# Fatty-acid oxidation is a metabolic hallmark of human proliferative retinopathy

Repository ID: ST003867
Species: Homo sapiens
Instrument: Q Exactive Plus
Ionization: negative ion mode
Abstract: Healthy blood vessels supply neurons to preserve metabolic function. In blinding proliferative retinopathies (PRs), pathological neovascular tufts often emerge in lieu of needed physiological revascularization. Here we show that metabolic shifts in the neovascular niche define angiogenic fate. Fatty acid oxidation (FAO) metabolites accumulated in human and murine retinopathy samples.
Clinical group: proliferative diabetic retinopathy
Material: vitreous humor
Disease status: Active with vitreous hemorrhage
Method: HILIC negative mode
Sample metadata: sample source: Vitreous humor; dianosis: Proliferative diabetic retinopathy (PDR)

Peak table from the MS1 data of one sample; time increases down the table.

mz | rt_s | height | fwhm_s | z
267.036 | 62 | 7.4e5 | 47 | -
247.062 | 62 | 2.0e5 | 45 | -
195.103 | 62 | 1.4e5 | 9 | -
365.110 | 62 | 2.8e5 | 6 | -
383.120 | 62 | 1.9e5 | 45 | -
253.108 | 62 | 1.8e5 | 10 | -
253.021 | 62 | 1.2e6 | 49 | -
299.117 | 62 | 5.2e5 | 48 | -
351.094 | 62 | 3.6e5 | 8 | -
220.065 | 62 | 1.8e5 | 11 | -
143.021 | 62 | 1.4e5 | 22 | -
286.046 | 62 | 1.9e5 | 6 | -
139.077 | 62 | 1.8e5 | 11 | -
291.102 | 62 | 1.5e5 | 8 | -
451.329 | 63 | 1.2e6 | 8 | 1
510.312 | 63 | 1.1e6 | 8 | 1
192.070 | 63 | 2.9e5 | 13 | -
287.044 | 63 | 1.9e5 | 32 | -
271.086 | 63 | 7.7e5 | 51 | -
247.041 | 63 | 7.1e5 | 57 | -
212.062 | 63 | 3.2e5 | 6 | -
195.051 | 63 | 2.2e5 | 13 | -
246.995 | 63 | 1.9e5 | 46 | -
243.124 | 63 | 1.6e5 | 9 | -
245.093 | 63 | 2.5e5 | 9 | -
174.059 | 63 | 2.2e5 | 12 | -
279.124 | 63 | 1.7e5 | 3 | -
262.231 | 63 | 1.6e5 | 13 | -
169.087 | 63 | 1.5e5 | 11 | -
283.119 | 63 | 1.5e5 | 7 | -
257.139 | 64 | 1.3e5 | 8 | -
259.155 | 64 | 1.9e5 | 7 | -
299.027 | 64 | 1.7e5 | 3 | -
413.197 | 64 | 1.6e5 | 7 | -
416.270 | 64 | 3.2e5 | 11 | -
527.345 | 64 | 2.8e5 | 8 | -
299.150 | 64 | 2.0e5 | 7 | -
178.044 | 64 | 1.5e5 | 2 | -
225.125 | 64 | 1.4e5 | 10 | -
286.105 | 64 | 1.4e5 | 8 | 1
194.057 | 64 | 4.1e5 | 17 | -
355.168 | 64 | 3.1e5 | 12 | -
194.054 | 64 | 2.8e5 | 28 | -
273.134 | 64 | 2.6e5 | 8 | -
315.145 | 64 | 2.2e5 | 10 | -
514.325 | 64 | 2.1e5 | 12 | -
494.302 | 64 | 1.9e5 | 9 | -
309.171 | 64 | 1.7e5 | 18 | -
359.171 | 64 | 1.5e5 | 8 | -
473.219 | 65 | 1.2e6 | 10 | -
185.082 | 65 | 3.7e5 | 11 | -
175.036 | 65 | 3.1e5 | 5 | -
137.061 | 65 | 1.7e5 | 9 | -
155.072 | 65 | 5.0e5 | 11 | -
113.061 | 65 | 4.5e5 | 12 | -
357.192 | 65 | 1.9e5 | 8 | -
267.091 | 65 | 1.9e5 | 49 | -
293.176 | 65 | 1.8e5 | 12 | -
333.156 | 65 | 1.8e5 | 8 | -
459.312 | 65 | 1.6e5 | 10 | -
247.170 | 65 | 1.3e6 | 11 | -
99.045 | 65 | 7.3e5 | 13 | -
142.020 | 65 | 6.3e5 | 24 | -
271.119 | 65 | 4.4e5 | 11 | -
367.265 | 65 | 4.1e5 | 7 | -
433.297 | 65 | 3.6e5 | 12 | 1
329.161 | 65 | 3.1e5 | 9 | -
271.166 | 65 | 2.9e5 | 8 | -
387.203 | 65 | 1.7e5 | 10 | -
357.156 | 65 | 1.5e5 | 3 | -
331.177 | 65 | 1.4e5 | 9 | -
99.006 | 65 | 4.2e5 | 75 | -
317.161 | 65 | 3.1e5 | 9 | -
241.108 | 65 | 2.7e5 | 11 | -
209.074 | 65 | 2.2e5 | 42 | -
151.076 | 65 | 1.8e5 | 4 | -
181.010 | 65 | 1.7e5 | 17 | -
167.072 | 65 | 1.5e5 | 9 | -
403.198 | 65 | 1.4e5 | 3 | -
345.156 | 66 | 2.5e5 | 9 | -
487.306 | 66 | 2.0e5 | 13 | -
199.098 | 66 | 1.5e5 | 7 | -
164.039 | 66 | 1.5e5 | 7 | -
373.187 | 66 | 1.9e5 | 10 | -
211.084 | 66 | 1.5e6 | 12 | -
445.200 | 66 | 8.2e5 | 10 | -
275.150 | 66 | 4.3e5 | 9 | -
474.222 | 66 | 3.9e5 | 9 | -
407.281 | 66 | 2.4e5 | 11 | -
111.045 | 66 | 2.2e5 | 12 | -
511.329 | 66 | 2.1e5 | 9 | -
157.051 | 66 | 1.5e5 | 9 | -
200.112 | 66 | 1.4e5 | 7 | -
113.022 | 66 | 8.4e5 | 13 | -
385.178 | 66 | 4.9e5 | 12 | -
215.093 | 66 | 2.7e5 | 10 | -
97.066 | 66 | 2.7e5 | 11 | -
248.174 | 66 | 2.5e5 | 10 | -
253.075 | 66 | 2.1e5 | 18 | -
259.119 | 66 | 1.7e5 | 10 | -
143.071 | 66 | 1.5e5 | 9 | -
217.072 | 66 | 1.4e5 | 7 | -
232.119 | 66 | 1.4e5 | 2 | -
257.103 | 67 | 3.3e5 | 9 | -
159.066 | 67 | 2.4e5 | 10 | -
239.092 | 67 | 2.2e5 | 6 | -
301.130 | 67 | 2.0e5 | 9 | -
289.130 | 67 | 1.6e5 | 6 | -
250.108 | 67 | 1.5e5 | 2 | -
214.145 | 67 | 1.5e5 | 12 | -
201.077 | 67 | 5.4e5 | 10 | -
181.087 | 67 | 3.1e5 | 11 | -
201.113 | 67 | 2.0e5 | 8 | -
446.203 | 67 | 2.0e5 | 9 | -
239.033 | 67 | 6.6e5 | 7 | -
160.912 | 67 | 3.0e5 | 54 | -
331.140 | 67 | 1.9e5 | 9 | -
421.156 | 67 | 1.5e5 | 7 | -
267.114 | 67 | 1.4e5 | 4 | -
269.103 | 67 | 1.3e5 | 2 | -
151.059 | 67 | 7.9e5 | 2 | -
130.944 | 67 | 5.9e5 | 41 | -
217.108 | 67 | 5.3e5 | 10 | 1
140.035 | 67 | 2.4e5 | 11 | -
151.045 | 67 | 1.4e5 | 3 | -
199.109 | 68 | 9.1e5 | 12 | -
186.077 | 68 | 6.3e5 | 11 | -
129.019 | 68 | 4.2e5 | 1 | -
287.114 | 68 | 3.2e5 | 9 | 1
213.044 | 68 | 2.7e5 | 7 | -
233.103 | 68 | 1.6e5 | 8 | -
347.172 | 68 | 1.4e5 | 7 | -
97.029 | 68 | 2.0e5 | 12 | -
313.129 | 68 | 1.7e5 | 6 | -
231.088 | 68 | 1.6e5 | 6 | -
146.025 | 68 | 2.1e5 | 9 | -
90.986 | 69 | 1.4e6 | 2 | -
83.014 | 69 | 1.6e5 | 2 | -
383.198 | 69 | 1.5e5 | 10 | -
256.989 | 69 | 2.1e5 | 11 | -
175.052 | 69 | 2.7e5 | 5 | -
125.036 | 70 | 7.1e5 | 4 | -
129.056 | 70 | 2.3e5 | 22 | -
212.058 | 70 | 1.6e5 | 2 | -
128.035 | 70 | 1.4e5 | 7 | -
83.014 | 70 | 2.6e5 | 3 | -
297.135 | 70 | 2.3e5 | 12 | -
151.046 | 70 | 1.4e5 | 3 | -
167.020 | 70 | 1.4e5 | 7 | -
211.073 | 71 | 1.1e6 | 11 | -
191.056 | 71 | 2.9e5 | 12 | -
261.137 | 71 | 1.5e5 | 8 | -
149.001 | 71 | 1.1e6 | 9 | -
169.018 | 71 | 2.8e5 | 55 | -
116.072 | 71 | 2.7e5 | 27 | -
125.036 | 71 | 7.6e5 | 2 | -
129.019 | 72 | 1.7e6 | 3 | -
113.055 | 72 | 1.0e6 | 2 | -
119.017 | 72 | 8.1e5 | 4 | -
78.986 | 72 | 3.2e5 | 12 | -
249.038 | 72 | 2.6e5 | 52 | -
110.000 | 72 | 1.4e5 | 4 | -
105.989 | 72 | 1.4e5 | 9 | -
71.014 | 72 | 4.5e5 | 5 | -
112.047 | 72 | 2.7e5 | 3 | -
175.061 | 72 | 2.5e5 | 10 | -
150.050 | 72 | 2.1e5 | 4 | -
179.012 | 72 | 1.7e5 | 9 | -
155.002 | 72 | 5.1e5 | 16 | -
110.993 | 72 | 4.5e5 | 5 | -
113.055 | 72 | 1.5e6 | 1 | -
203.129 | 72 | 2.2e5 | 11 | -
152.048 | 73 | 2.1e5 | 10 | -
127.051 | 73 | 1.9e5 | 14 | -
132.067 | 73 | 1.6e5 | 9 | -
117.001 | 73 | 1.6e5 | 16 | -
119.017 | 73 | 1.0e6 | 5 | 1
96.977 | 73 | 2.2e5 | 7 | -
87.009 | 74 | 5.2e5 | 16 | -
112.048 | 74 | 4.0e5 | 2 | -
83.014 | 74 | 3.8e5 | 2 | -
265.148 | 74 | 1.6e5 | 7 | -
218.986 | 74 | 1.5e5 | 4 | -
99.020 | 74 | 1.4e5 | 1 | -
201.113 | 74 | 1.5e5 | 1 | -
183.078 | 74 | 1.4e5 | 1 | -
71.014 | 74 | 4.9e5 | 2 | -
148.041 | 74 | 3.4e5 | 8 | -
156.067 | 74 | 2.1e5 | 8 | -
190.999 | 74 | 1.4e5 | 4 | -
129.031 | 75 | 1.1e6 | 2 | -
113.036 | 75 | 3.3e5 | 10 | -
150.062 | 75 | 3.1e5 | 8 | -
115.921 | 75 | 2.6e5 | 17 | -
112.041 | 75 | 2.4e5 | 5 | -
159.078 | 75 | 2.3e5 | 11 | -
511.328 | 75 | 1.4e5 | 1 | -
117.019 | 75 | 1.5e5 | 7 | -
100.934 | 76 | 1.3e6 | 13 | -
197.068 | 76 | 1.1e6 | 12 | 1
453.157 | 76 | 6.1e5 | 8 | -
111.009 | 76 | 5.8e5 | 11 | -
83.014 | 76 | 4.0e5 | 4 | -
113.049 | 76 | 9.1e5 | 4 | -
112.048 | 76 | 6.8e5 | 3 | -
149.082 | 76 | 6.8e5 | 12 | -
107.038 | 76 | 3.2e5 | 8 | -
206.039 | 76 | 2.1e5 | 6 | -
209.104 | 76 | 2.0e5 | 10 | -
256.236 | 76 | 1.5e5 | 3 | -
215.015 | 76 | 1.5e5 | 7 | -
139.051 | 76 | 1.5e5 | 9 | -
134.973 | 76 | 1.4e5 | 7 | -
182.028 | 76 | 1.4e5 | 1 | -
100.934 | 76 | 1.6e6 | 3 | -
121.051 | 76 | 1.2e6 | 2 | -
308.074 | 76 | 3.9e5 | 16 | -
133.051 | 76 | 3.7e5 | 11 | -
154.051 | 76 | 2.7e5 | 9 | -
101.934 | 76 | 2.0e5 | 6 | -
204.088 | 77 | 4.0e5 | 10 | -
454.161 | 77 | 2.0e5 | 4 | -
86.637 | 77 | 1.7e5 | 5 | -
152.060 | 77 | 1.9e5 | 2 | -
130.087 | 77 | 1.7e5 | 18 | -
125.036 | 77 | 1.1e6 | 10 | -
99.009 | 77 | 8.4e5 | 12 | -
110.993 | 77 | 6.4e5 | 12 | -
173.009 | 77 | 5.2e5 | 11 | -
178.087 | 77 | 4.2e5 | 15 | -
87.009 | 77 | 4.2e5 | 11 | -
317.099 | 77 | 1.9e5 | 12 | -
171.052 | 77 | 1.8e5 | 8 | -
130.451 | 77 | 1.5e5 | 11 | -
71.014 | 78 | 8.2e5 | 3 | -
112.048 | 78 | 7.7e5 | 3 | -
267.108 | 78 | 6.5e5 | 12 | -
128.055 | 78 | 6.1e5 | 10 | -
115.004 | 78 | 5.4e5 | 11 | -
127.040 | 78 | 3.8e5 | 18 | -
95.980 | 78 | 3.6e5 | 16 | -
105.019 | 78 | 2.6e5 | 19 | -
78.967 | 78 | 2.3e5 | 14 | -
146.018 | 78 | 1.8e5 | 10 | -
233.046 | 78 | 1.8e5 | 14 | -
207.033 | 78 | 1.8e5 | 2 | -
190.992 | 78 | 1.7e5 | 4 | -
173.046 | 78 | 1.5e5 | 3 | -
85.027 | 78 | 1.5e5 | 4 | -
239.023 | 78 | 5.6e5 | 12 | -
221.012 | 78 | 4.1e5 | 9 | -
96.977 | 78 | 2.6e5 | 7 | -
91.985 | 78 | 2.0e5 | 16 | -
127.004 | 78 | 1.4e5 | 3 | -
135.066 | 78 | 1.6e6 | 3 | -
253.075 | 78 | 1.7e5 | 2 | -
177.023 | 78 | 1.7e5 | 5 | -
227.202 | 78 | 1.5e5 | 6 | -
121.030 | 78 | 1.4e5 | 5 | -
109.996 | 79 | 9.3e5 | 17 | -
207.087 | 79 | 9.3e5 | 13 | -
115.040 | 79 | 3.2e5 | 25 | -
211.065 | 79 | 2.8e5 | 21 | -
97.287 | 79 | 1.6e5 | 12 | -
247.062 | 79 | 1.4e5 | 6 | -
112.041 | 79 | 2.9e5 | 6 | -
212.061 | 79 | 2.6e5 | 4 | -
114.058 | 79 | 1.4e5 | 1 | -
103.015 | 79 | 2.7e5 | 9 | -
114.020 | 79 | 1.4e5 | 2 | -
241.012 | 79 | 1.4e5 | 4 | -
221.067 | 79 | 1.4e6 | 14 | -
147.066 | 79 | 4.2e5 | 15 | -
169.062 | 79 | 2.1e5 | 12 | -
100.934 | 80 | 1.2e6 | 2 | -
83.014 | 80 | 3.1e5 | 2 | -
284.089 | 80 | 2.2e5 | 6 | -
223.020 | 80 | 1.8e5 | 3 | -
247.082 | 80 | 1.5e5 | 2 | -
327.081 | 80 | 1.4e5 | 2 | -
135.066 | 80 | 1.7e6 | 2 | -
112.048 | 80 | 8.0e5 | 4 | -
202.072 | 80 | 4.8e5 | 14 | -
195.088 | 80 | 3.8e5 | 11 | -
155.046 | 80 | 3.3e5 | 13 | -
77.970 | 80 | 3.2e5 | 15 | -
181.054 | 80 | 2.6e5 | 11 | -
171.139 | 80 | 1.6e5 | 2 | -
209.074 | 80 | 1.5e5 | 1 | -
113.049 | 80 | 1.4e6 | 11 | 1
283.052 | 80 | 7.3e5 | 12 | -
103.040 | 80 | 3.5e5 | 13 | -
87.045 | 80 | 1.9e5 | 14 | -
122.061 | 80 | 1.7e5 | 4 | -
110.025 | 80 | 1.6e5 | 8 | -
111.001 | 80 | 1.6e5 | 3 | -
142.999 | 80 | 1.6e5 | 8 | -
195.051 | 80 | 1.4e5 | 5 | -
162.049 | 81 | 4.2e5 | 12 | 1
222.070 | 81 | 1.9e5 | 6 | -
195.033 | 81 | 1.5e5 | 4 | -
112.013 | 81 | 1.4e5 | 7 | -
135.066 | 81 | 1.6e6 | 4 | -
112.048 | 81 | 8.6e5 | 4 | -
163.007 | 81 | 7.7e5 | 5 | -
221.085 | 81 | 1.4e5 | 5 | -
71.014 | 81 | 1.1e6 | 4 | -
174.041 | 81 | 6.1e5 | 12 | -
112.057 | 81 | 4.1e5 | 12 | -
293.055 | 81 | 1.8e5 | 8 | -
115.004 | 81 | 1.7e5 | 2 | -
114.056 | 82 | 3.6e5 | 11 | -
117.056 | 82 | 1.6e5 | 8 | -
155.002 | 82 | 4.7e5 | 22 | -
140.047 | 82 | 2.7e5 | 11 | -
124.012 | 82 | 1.8e5 | 11 | -
100.934 | 82 | 1.2e6 | 4 | -
84.009 | 82 | 6.1e5 | 13 | -
110.036 | 82 | 2.9e5 | 13 | -
110.000 | 82 | 2.2e5 | 10 | -
246.081 | 83 | 9.4e5 | 13 | -
159.030 | 83 | 3.5e5 | 10 | -
143.046 | 83 | 2.9e5 | 8 | -
145.051 | 83 | 2.3e5 | 15 | -
293.176 | 83 | 1.6e5 | 3 | -
276.120 | 83 | 1.6e5 | 6 | -
253.038 | 83 | 1.5e5 | 5 | -
71.014 | 83 | 1.2e6 | 2 | -
143.035 | 83 | 3.3e5 | 18 | -
282.058 | 83 | 2.5e5 | 12 | -
83.014 | 83 | 2.9e5 | 4 | -
325.114 | 83 | 2.2e5 | 6 | -
184.062 | 83 | 1.5e5 | 2 | -
193.072 | 84 | 1.0e6 | 13 | -
130.034 | 84 | 4.8e5 | 8 | -
147.030 | 84 | 2.7e5 | 7 | -
175.036 | 84 | 1.9e5 | 4 | -
192.088 | 84 | 1.8e5 | 10 | -
141.001 | 84 | 1.6e5 | 8 | -
112.055 | 85 | 7.9e5 | 12 | -
112.041 | 85 | 2.2e5 | 3 | -
225.098 | 85 | 2.0e5 | 8 | -
207.051 | 85 | 1.7e5 | 3 | -
195.051 | 85 | 1.4e5 | 2 | -
305.099 | 85 | 5.7e5 | 14 | -
201.054 | 85 | 2.0e5 | 3 | -
112.059 | 85 | 1.7e5 | 2 | -
212.092 | 85 | 1.6e5 | 3 | -
247.082 | 85 | 1.4e5 | 1 | -
544.192 | 86 | 1.9e5 | 15 | -
212.057 | 86 | 1.5e5 | 6 | -
258.075 | 86 | 2.4e5 | 17 | -
201.035 | 86 | 2.0e5 | 8 | -
71.014 | 87 | 1.3e6 | 1 | -
197.049 | 87 | 1.9e5 | 13 | -
544.214 | 87 | 1.3e5 | 16 | -
143.035 | 87 | 3.6e5 | 1 | -
119.017 | 87 | 6.3e5 | 3 | -
112.048 | 87 | 4.4e5 | 2 | -
176.976 | 87 | 1.8e5 | 9 | -
199.038 | 87 | 5.6e5 | 14 | -
175.051 | 87 | 1.5e5 | 3 | -
212.061 | 88 | 2.9e5 | 7 | -
83.014 | 88 | 2.3e5 | 2 | -
304.061 | 88 | 1.6e5 | 4 | -
163.007 | 88 | 1.2e6 | 12 | -
131.035 | 88 | 6.8e5 | 8 | -
233.155 | 88 | 5.5e5 | 4 | 1
181.018 | 88 | 4.4e5 | 14 | -
175.035 | 88 | 1.7e5 | 3 | -
307.052 | 88 | 1.7e5 | 15 | -
119.035 | 89 | 8.5e5 | 7 | -
212.083 | 89 | 7.9e5 | 3 | -
143.035 | 89 | 3.8e5 | 2 | -
269.054 | 89 | 1.6e5 | 17 | -
148.989 | 90 | 1.5e5 | 11 | -
71.014 | 90 | 1.5e6 | 3 | -
209.067 | 90 | 8.6e5 | 21 | 1
100.040 | 90 | 1.8e5 | 16 | -
134.047 | 90 | 1.4e5 | 4 | -
112.056 | 90 | 1.4e5 | 2 | -
332.074 | 90 | 3.7e5 | 14 | -
327.130 | 90 | 1.5e6 | 10 | -
241.039 | 90 | 2.8e5 | 16 | -
232.925 | 90 | 2.5e5 | 11 | -
328.061 | 91 | 3.7e5 | 13 | -
285.119 | 91 | 2.6e5 | 6 | -
175.051 | 91 | 1.5e5 | 3 | -
371.138 | 91 | 1.4e5 | 10 | -
154.947 | 91 | 1.3e6 | 10 | -
119.017 | 91 | 5.2e5 | 7 | -
212.061 | 91 | 3.5e5 | 9 | -
246.940 | 91 | 1.8e5 | 11 | -
141.001 | 91 | 1.6e5 | 4 | -
257.078 | 91 | 7.4e5 | 16 | -
143.035 | 91 | 4.9e5 | 2 | -
239.078 | 91 | 2.3e5 | 14 | -
353.128 | 92 | 2.3e5 | 13 | -
76.970 | 92 | 1.3e6 | 2 | -
211.082 | 92 | 2.8e5 | 18 | -
